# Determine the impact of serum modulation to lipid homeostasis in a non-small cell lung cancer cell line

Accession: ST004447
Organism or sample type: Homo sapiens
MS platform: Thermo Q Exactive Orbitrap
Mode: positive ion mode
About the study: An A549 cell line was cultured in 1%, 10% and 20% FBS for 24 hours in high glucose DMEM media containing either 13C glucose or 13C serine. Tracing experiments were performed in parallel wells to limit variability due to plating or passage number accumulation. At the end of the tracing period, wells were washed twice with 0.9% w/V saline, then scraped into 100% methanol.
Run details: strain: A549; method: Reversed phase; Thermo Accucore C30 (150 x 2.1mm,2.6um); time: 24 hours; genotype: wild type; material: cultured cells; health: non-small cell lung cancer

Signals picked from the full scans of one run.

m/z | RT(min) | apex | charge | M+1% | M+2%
573.251 | 2.11 | 5.8e6 | 1 | 24 | 3
325.125 | 2.11 | 3.2e6 | - | - | -
261.120 | 2.14 | 6.1e6 | - | - | -
204.123 | 2.15 | 1.2e6 | - | - | -
258.110 | 2.17 | 8.4e6 | 1 | 9 | -
280.092 | 2.17 | 2.0e6 | - | - | -
206.129 | 2.17 | 1.8e6 | - | - | -
246.170 | 2.17 | 1.5e6 | 1 | 11 | -
283.102 | 2.17 | 1.4e6 | - | - | -
218.138 | 2.18 | 1.6e6 | - | - | -
274.164 | 2.18 | 1.2e6 | - | - | -
232.154 | 2.18 | 1.1e6 | - | - | -
323.146 | 2.21 | 1.3e6 | - | - | -
334.185 | 2.25 | 1.2e6 | 1 | 13 | -
325.162 | 2.25 | 1.1e6 | 1 | 11 | -
589.226 | 2.28 | 3.4e6 | 1 | 20 | 5
318.191 | 2.31 | 1.9e6 | - | - | -
362.217 | 2.44 | 2.1e6 | 1 | 17 | -
378.212 | 2.45 | 1.9e6 | - | - | -
274.274 | 2.63 | 2.0e6 | 1 | 15 | -
304.300 | 2.90 | 4.5e6 | - | - | -
332.331 | 4.08 | 3.5e6 | 1 | 25 | 3
496.340 | 6.08 | 5.9e6 | 1 | 27 | -
522.355 | 6.50 | 2.0e6 | - | - | -
515.387 | 7.61 | 2.0e6 | - | - | -
524.371 | 9.60 | 1.1e7 | 1 | 29 | 5
543.418 | 11.42 | 1.8e6 | 1 | 28 | 4
429.239 | 12.88 | 4.4e6 | 1 | 27 | 6
391.284 | 12.90 | 4.8e7 | 1 | 27 | -
798.587 | 12.90 | 1.0e7 | 1 | 51 | 12
436.341 | 12.90 | 9.4e6 | 1 | 30 | -
819.516 | 12.90 | 1.8e6 | 1 | 52 | -
209.080 | 12.93 | 1.8e6 | 1 | 13 | -
393.289 | 12.93 | 1.7e6 | - | - | -
413.265 | 12.94 | 1.7e7 | 1 | 27 | 3
803.542 | 12.94 | 1.1e7 | 1 | 53 | 12
573.251 | 13.54 | 4.7e6 | 1 | 25 | 4
325.125 | 13.54 | 2.0e6 | 1 | 15 | -
589.225 | 13.54 | 1.4e6 | 1 | 19 | 6
368.425 | 13.92 | 1.1e6 | 1 | 25 | 4
